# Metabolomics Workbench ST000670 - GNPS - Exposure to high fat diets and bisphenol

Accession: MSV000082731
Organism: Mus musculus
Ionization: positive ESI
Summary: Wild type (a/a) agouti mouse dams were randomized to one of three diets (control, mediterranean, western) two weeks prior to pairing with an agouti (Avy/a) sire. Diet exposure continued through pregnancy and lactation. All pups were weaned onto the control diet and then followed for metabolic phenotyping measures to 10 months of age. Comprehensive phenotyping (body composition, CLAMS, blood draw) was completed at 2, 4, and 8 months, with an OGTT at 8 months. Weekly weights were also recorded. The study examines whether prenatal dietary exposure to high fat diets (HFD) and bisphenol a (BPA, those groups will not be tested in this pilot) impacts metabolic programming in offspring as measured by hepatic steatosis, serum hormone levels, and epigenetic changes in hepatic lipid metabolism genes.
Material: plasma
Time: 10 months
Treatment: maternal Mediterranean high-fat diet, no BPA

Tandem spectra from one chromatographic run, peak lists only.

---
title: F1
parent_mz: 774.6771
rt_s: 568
x: [88.113, 184.073, 745.554, 745.625, 756.550, 774.675]
rel_int: [12, 3, 1, 35, 1, 100]

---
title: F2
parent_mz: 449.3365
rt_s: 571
x: [59.062, 301.140, 413.265, 449.340]
rel_int: [38, 6, 100, 23]

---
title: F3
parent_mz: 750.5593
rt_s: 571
x: [88.113, 413.267, 449.338, 453.388, 617.182, 748.274, 750.557]
rel_int: [98, 17, 15, 3, 4, 5, 100]

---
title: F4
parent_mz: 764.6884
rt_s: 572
x: [102.128, 184.072, 493.424, 579.534, 616.177, 617.182, 618.178, 750.559, 750.676, 764.691]
rel_int: [13, 3, 3, 10, 5, 20, 2, 22, 100, 59]

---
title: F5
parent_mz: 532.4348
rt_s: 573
x: [143.016, 149.023, 167.034, 279.158, 329.213, 369.352, 391.284, 515.413, 532.436]
rel_int: [9, 100, 6, 6, 5, 2, 17, 13, 2]

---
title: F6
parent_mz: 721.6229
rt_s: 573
x: [59.061, 184.070, 277.217, 295.227, 317.209, 369.352, 370.353, 391.284, 429.374, 468.420, 495.260, 515.416, 532.445, 580.542, 616.183, 663.438, 663.472, 663.567, 685.204, 685.415, 685.448, 685.555, 685.596, 685.620, 685.657, 685.733, 685.840, 721.626]
rel_int: [18, 2, 3, 5, 16, 17, 3, 2, 2, 4, 2, 11, 3, 4, 4, 3, 3, 7, 4, 2, 4, 100, 4, 6, 3, 2, 2, 88]

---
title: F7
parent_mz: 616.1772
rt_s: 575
x: [391.284, 401.228, 436.342, 476.877, 478.324, 478.387, 498.153, 557.162, 614.198, 616.176]
rel_int: [2, 1, 1, 2, 1, 34, 1, 11, 1, 100]

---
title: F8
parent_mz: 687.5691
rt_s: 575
x: [319.224, 369.351, 478.389, 498.151, 557.163, 616.178, 616.467, 676.230, 687.568]
rel_int: [4, 13, 15, 3, 18, 100, 4, 5, 47]

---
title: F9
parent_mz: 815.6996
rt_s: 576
x: [184.073, 758.561, 782.568, 786.601, 815.697]
rel_int: [30, 3, 19, 100, 49]

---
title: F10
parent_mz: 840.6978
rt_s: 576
x: [184.072, 185.077, 261.223, 337.274, 517.429, 519.432, 543.440, 545.464, 547.472, 569.454, 597.485, 599.505, 601.520, 602.520, 758.563, 759.575, 763.512, 782.569, 786.597, 814.977, 815.514, 815.597, 815.624, 815.702, 817.612, 817.704, 823.677, 840.704]
rel_int: [4, 1, 1, 3, 1, 3, 12, 2, 1, 2, 2, 22, 1, 2, 2, 3, 1, 8, 25, 1, 1, 1, 3, 23, 40, 10, 6, 100]

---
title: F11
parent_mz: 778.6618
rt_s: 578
x: [239.057, 255.053, 271.049, 289.056, 479.298, 491.339, 492.399, 507.328, 507.345, 579.532, 616.178, 617.180, 694.536, 694.706, 731.584, 743.622, 760.746, 761.630, 778.659]
rel_int: [4, 4, 6, 3, 5, 16, 4, 2, 2, 100, 3, 8, 15, 3, 3, 43, 3, 16, 39]

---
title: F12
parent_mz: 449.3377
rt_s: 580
x: [59.062, 145.099, 163.124, 165.094, 279.093, 383.278, 383.330, 429.245, 429.369, 449.332]
rel_int: [68, 3, 3, 8, 5, 4, 100, 7, 19, 27]

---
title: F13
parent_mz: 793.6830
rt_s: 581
x: [59.062, 184.070, 186.076, 353.218, 413.272, 432.284, 465.397, 467.411, 491.411, 493.428, 494.421, 519.446, 547.469, 575.498, 577.522, 579.539, 603.522, 616.173, 617.177, 618.185, 623.495, 701.547, 757.610, 764.438, 764.583, 764.677, 764.810, 793.684]
rel_int: [12, 2, 2, 2, 3, 2, 7, 10, 15, 4, 3, 3, 3, 13, 11, 3, 4, 7, 34, 4, 6, 10, 100, 2, 27, 44, 3, 54]

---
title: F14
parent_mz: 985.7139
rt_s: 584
x: [291.231, 503.103, 655.490, 677.474, 890.718, 895.680, 895.744, 963.730, 980.279, 980.546, 980.653, 980.758, 980.816, 985.711]
rel_int: [5, 1, 7, 2, 2, 12, 14, 57, 16, 1, 3, 13, 3, 100]

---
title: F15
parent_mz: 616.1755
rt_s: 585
x: [149.021, 391.279, 436.335, 478.336, 478.388, 498.152, 557.160, 599.449, 616.176]
rel_int: [1, 2, 3, 1, 34, 1, 10, 1, 100]

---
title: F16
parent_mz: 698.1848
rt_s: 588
x: [149.022, 209.080, 301.138, 391.284, 413.265, 521.141, 612.177, 656.167, 698.179]
rel_int: [10, 3, 8, 11, 100, 5, 2, 41, 25]

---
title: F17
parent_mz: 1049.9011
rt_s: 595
x: [184.072, 623.502, 647.503, 671.506, 767.640, 793.660, 968.767, 992.768, 1031.900, 1049.900]
rel_int: [15, 1, 3, 3, 1, 1, 5, 21, 5, 100]

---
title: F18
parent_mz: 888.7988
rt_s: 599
x: [88.112, 184.071, 547.475, 573.489, 575.501, 577.516, 595.465, 599.507, 601.518, 603.530, 631.568, 758.562, 787.605, 849.695, 859.744, 860.199, 871.738, 888.790]
rel_int: [11, 2, 2, 2, 5, 28, 1, 2, 5, 3, 1, 6, 3, 68, 40, 3, 6, 100]

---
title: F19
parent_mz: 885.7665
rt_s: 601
x: [59.062, 197.079, 264.273, 561.488, 571.474, 573.487, 585.487, 587.501, 597.491, 599.503, 601.520, 611.502, 627.531, 835.726, 853.726, 864.814, 865.721, 870.756, 882.753, 882.832, 882.927, 883.294, 885.764]
rel_int: [14, 2, 2, 9, 2, 48, 10, 8, 4, 30, 4, 3, 1, 2, 11, 4, 10, 22, 69, 2, 2, 2, 100]

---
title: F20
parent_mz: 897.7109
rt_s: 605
x: [245.226, 261.222, 263.237, 264.240, 337.274, 338.277, 574.491, 597.488, 598.491, 599.501, 600.505, 601.521, 602.106, 602.518, 618.516, 626.522, 768.622, 862.737, 879.743, 880.744, 894.898]
rel_int: [2, 3, 7, 3, 5, 3, 2, 9, 17, 76, 93, 13, 5, 19, 2, 2, 2, 11, 3, 100, 7]

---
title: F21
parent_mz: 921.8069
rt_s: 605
x: [269.226, 287.237, 337.274, 338.277, 339.289, 573.487, 574.492, 575.504, 576.506, 597.486, 598.490, 599.503, 600.506, 601.518, 602.521, 621.486, 622.492, 623.503, 624.507, 625.518, 626.520, 648.507, 649.519, 650.522, 880.744, 886.737, 904.747, 918.819]
rel_int: [2, 3, 5, 3, 3, 15, 24, 10, 16, 3, 6, 53, 100, 4, 8, 3, 6, 11, 24, 5, 9, 3, 3, 9, 8, 3, 34, 4]

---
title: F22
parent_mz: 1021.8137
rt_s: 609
x: [203.180, 269.225, 313.253, 387.289, 388.294, 655.498, 673.517, 674.523, 675.533, 676.539, 699.532, 700.537, 963.727, 975.743, 975.814, 980.690, 980.772, 980.859, 1004.783, 1018.527, 1021.805]
rel_int: [1, 1, 1, 1, 1, 1, 6, 10, 1, 1, 2, 5, 5, 9, 4, 1, 12, 18, 3, 1, 100]

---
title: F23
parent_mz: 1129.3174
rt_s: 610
x: [239.094, 299.061, 355.069, 356.069, 429.088, 430.088, 504.107, 673.519, 674.520, 699.532, 700.534, 975.745, 980.767, 980.865, 1004.773, 1021.801, 1129.315]
rel_int: [2, 2, 5, 3, 5, 3, 2, 8, 12, 3, 6, 3, 2, 4, 4, 100, 81]

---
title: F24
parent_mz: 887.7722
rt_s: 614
x: [59.062, 562.491, 563.501, 564.506, 575.501, 580.828, 581.833, 582.836, 583.844, 586.483, 587.493, 588.509, 590.521, 599.503, 600.502, 601.512, 612.880, 613.605, 613.890, 614.893, 615.896, 786.596, 867.834, 868.747, 869.830, 885.286, 885.770, 887.777]
rel_int: [11, 2, 2, 2, 5, 6, 33, 11, 5, 2, 2, 5, 2, 4, 2, 2, 3, 1, 17, 6, 3, 4, 8, 5, 1, 4, 51, 100]

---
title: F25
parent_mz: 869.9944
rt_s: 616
x: [184.070, 184.077, 287.232, 287.240, 313.268, 523.474, 547.470, 549.492, 551.500, 573.489, 573.504, 575.508, 597.475, 597.518, 599.504, 603.531, 625.532, 782.562, 782.595, 782.612, 811.596, 835.708]
rel_int: [11, 3, 9, 3, 7, 40, 2, 21, 10, 12, 12, 11, 10, 7, 17, 12, 3, 100, 9, 21, 23, 3]

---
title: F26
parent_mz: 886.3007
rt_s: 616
x: [523.479, 549.481, 563.501, 564.505, 565.514, 576.503, 577.520, 580.831, 581.835, 582.837, 587.495, 612.499, 612.883, 613.894, 614.899, 626.524, 627.527, 782.568, 867.835, 868.838, 869.698, 869.744, 870.752, 886.296]
rel_int: [3, 2, 4, 6, 3, 2, 1, 6, 69, 6, 2, 2, 2, 27, 3, 2, 1, 4, 3, 4, 2, 2, 8, 100]

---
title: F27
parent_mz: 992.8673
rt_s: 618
x: [88.113, 927.743, 942.844, 992.862]
rel_int: [17, 2, 58, 100]

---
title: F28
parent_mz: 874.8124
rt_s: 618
x: [263.236, 573.487, 574.491, 575.501, 576.507, 577.511, 578.522, 579.526, 599.503, 600.507, 601.511, 602.522, 603.525, 839.740, 856.745, 857.752, 871.971]
rel_int: [3, 6, 16, 49, 100, 81, 17, 12, 17, 61, 58, 10, 8, 5, 5, 47, 3]

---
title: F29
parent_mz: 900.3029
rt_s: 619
x: [263.236, 339.287, 575.501, 576.506, 577.510, 599.503, 600.506, 601.514, 602.520, 603.525, 604.536, 605.541, 626.521, 627.527, 864.752, 865.756, 877.724, 882.763, 883.765, 897.899]
rel_int: [3, 2, 3, 5, 2, 29, 71, 77, 100, 48, 6, 3, 4, 3, 2, 3, 6, 28, 37, 2]

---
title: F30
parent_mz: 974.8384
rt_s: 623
x: [203.179, 269.226, 287.237, 313.252, 315.268, 339.290, 389.305, 599.503, 601.514, 623.503, 625.519, 626.523, 627.535, 629.549, 649.519, 651.534, 653.551, 655.565, 675.535, 677.549, 939.777, 957.791, 968.859, 971.691]
rel_int: [4, 4, 5, 3, 3, 9, 3, 4, 3, 4, 34, 3, 52, 8, 6, 19, 100, 3, 28, 10, 4, 51, 8, 5]

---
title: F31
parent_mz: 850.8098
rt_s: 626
x: [523.472, 549.487, 550.491, 551.498, 552.507, 553.510, 575.503, 576.507, 577.511, 578.522, 579.526, 604.536, 605.541, 822.755, 833.751]
rel_int: [2, 16, 20, 32, 26, 27, 20, 77, 100, 22, 24, 2, 3, 11, 4]

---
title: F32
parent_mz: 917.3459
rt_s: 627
x: [611.880, 612.884, 613.892, 614.897, 917.344]
rel_int: [10, 90, 64, 7, 100]

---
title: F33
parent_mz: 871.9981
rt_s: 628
x: [161.133, 255.209, 257.227, 313.289, 367.335, 368.177, 369.351, 603.530, 688.603]
rel_int: [3, 3, 3, 3, 18, 2, 100, 22, 22]

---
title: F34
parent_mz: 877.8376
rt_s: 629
x: [263.236, 265.251, 575.501, 576.506, 577.513, 578.516, 579.526, 580.527, 601.517, 602.522, 603.527, 604.529, 605.541, 606.544, 857.761, 860.768]
rel_int: [3, 3, 65, 24, 100, 51, 34, 25, 60, 20, 49, 37, 5, 4, 3, 12]

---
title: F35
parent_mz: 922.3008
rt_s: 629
x: [610.869, 611.877, 612.885, 613.890, 614.892, 615.899, 616.900, 617.899, 915.332, 915.818, 916.338, 922.302]
rel_int: [18, 100, 87, 32, 6, 5, 5, 4, 4, 3, 61, 99]

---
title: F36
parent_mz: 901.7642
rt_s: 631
x: [263.237, 265.252, 339.289, 340.293, 369.352, 575.502, 576.506, 577.519, 578.522, 599.503, 600.507, 601.517, 602.520, 603.533, 604.536, 606.552, 627.534, 628.538, 630.553, 866.768, 884.777, 898.914]
rel_int: [4, 3, 4, 2, 4, 4, 8, 11, 19, 13, 24, 71, 100, 53, 69, 2, 10, 22, 3, 8, 56, 6]

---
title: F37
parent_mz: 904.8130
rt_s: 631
x: [265.251, 339.288, 575.501, 576.505, 577.516, 578.520, 599.501, 600.507, 601.517, 602.521, 603.532, 604.536, 605.536, 606.546, 607.544, 627.532, 628.537, 630.547, 866.763, 884.776, 887.789, 901.806, 904.816]
rel_int: [3, 2, 2, 4, 6, 10, 8, 14, 53, 100, 45, 83, 10, 7, 4, 4, 12, 3, 2, 10, 4, 5, 91]

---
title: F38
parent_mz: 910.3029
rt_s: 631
x: [578.518, 579.524, 600.512, 601.517, 602.521, 603.527, 604.530, 605.536, 605.844, 606.544, 606.846, 607.545, 607.850, 608.861, 609.867, 610.872, 627.539, 628.537, 629.543, 630.549, 631.558, 884.787, 887.793, 904.747, 904.813, 905.752, 910.302]
rel_int: [3, 2, 3, 10, 23, 21, 34, 22, 5, 11, 6, 7, 5, 5, 3, 4, 3, 4, 2, 4, 2, 2, 6, 6, 100, 9, 39]

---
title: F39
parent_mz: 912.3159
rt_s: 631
x: [577.516, 589.520, 591.532, 602.524, 603.529, 604.533, 605.537, 605.843, 606.846, 607.854, 608.860, 609.864, 610.872, 611.878, 612.881, 613.521, 613.889, 625.520, 630.617, 639.533, 894.863, 895.775, 904.747, 904.814, 905.760, 910.303, 910.788, 912.315]
rel_int: [3, 3, 13, 4, 6, 6, 4, 4, 6, 19, 20, 20, 13, 8, 6, 6, 3, 3, 3, 3, 7, 5, 2, 23, 2, 19, 9, 100]

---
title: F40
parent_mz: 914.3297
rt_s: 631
x: [264.268, 577.520, 589.522, 591.534, 592.538, 601.517, 603.534, 607.855, 608.862, 609.866, 610.873, 611.879, 612.886, 613.521, 613.889, 614.895, 615.529, 625.521, 630.616, 894.860, 895.770, 896.871, 904.812, 910.303, 910.789, 912.316, 912.801, 914.328]
rel_int: [1, 1, 1, 4, 1, 1, 1, 5, 6, 26, 26, 20, 11, 2, 5, 1, 1, 1, 1, 1, 1, 1, 2, 2, 1, 15, 14, 100]

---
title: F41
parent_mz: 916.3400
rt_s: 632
x: [609.866, 610.872, 611.880, 612.886, 613.892, 614.893, 912.795, 914.326, 914.810, 916.339]
rel_int: [5, 8, 35, 32, 12, 1, 1, 11, 1, 100]

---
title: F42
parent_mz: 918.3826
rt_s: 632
x: [611.878, 612.885, 613.891, 614.897, 916.340]
rel_int: [4, 12, 100, 9, 4]

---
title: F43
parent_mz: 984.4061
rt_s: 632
x: [102.128, 613.892, 970.782, 970.879, 984.405]
rel_int: [16, 3, 3, 100, 8]

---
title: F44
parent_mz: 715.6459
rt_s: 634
x: [147.116, 161.132, 369.352, 370.356, 381.351, 698.596]
rel_int: [2, 3, 84, 100, 3, 3]

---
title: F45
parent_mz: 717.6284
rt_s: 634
x: [147.116, 161.131, 243.211, 369.351, 370.354, 371.358, 372.362, 395.369, 396.375, 698.599, 715.621, 717.627]
rel_int: [3, 4, 3, 63, 100, 27, 10, 3, 4, 2, 23, 24]

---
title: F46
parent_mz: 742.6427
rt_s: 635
x: [161.131, 184.074, 244.215, 247.235, 255.223, 369.350, 370.353, 371.357, 372.360, 395.365, 396.373, 616.171, 700.596, 715.623, 715.653, 716.624, 717.438, 717.558, 717.593, 717.631]
rel_int: [2, 8, 4, 2, 2, 53, 100, 75, 29, 10, 15, 4, 2, 22, 2, 3, 3, 4, 12, 68]

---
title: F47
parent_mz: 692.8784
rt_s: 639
x: [147.117, 161.132, 369.352, 370.356, 371.360, 675.597]
rel_int: [2, 3, 44, 100, 56, 2]

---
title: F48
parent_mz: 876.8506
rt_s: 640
x: [265.253, 339.290, 551.502, 575.503, 577.516, 578.527, 578.890, 579.088, 579.275, 579.531, 603.532, 605.138, 605.544, 859.774, 873.991]
rel_int: [5, 2, 2, 18, 100, 6, 2, 7, 4, 12, 66, 3, 5, 10, 4]

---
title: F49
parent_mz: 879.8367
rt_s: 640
x: [265.252, 575.502, 577.517, 578.522, 579.526, 580.529, 581.538, 603.533, 604.537, 605.541, 606.544, 862.780]
rel_int: [4, 8, 100, 29, 58, 39, 2, 63, 14, 32, 26, 2]

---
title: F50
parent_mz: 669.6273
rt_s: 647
x: [135.117, 147.117, 148.120, 149.131, 161.132, 162.135, 175.148, 369.351, 370.355, 371.358, 372.362, 669.628]
rel_int: [3, 5, 2, 2, 5, 3, 2, 32, 84, 100, 44, 65]

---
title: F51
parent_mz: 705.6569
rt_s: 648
x: [147.116, 161.132, 383.367, 384.371, 688.611]
rel_int: [3, 3, 91, 100, 2]
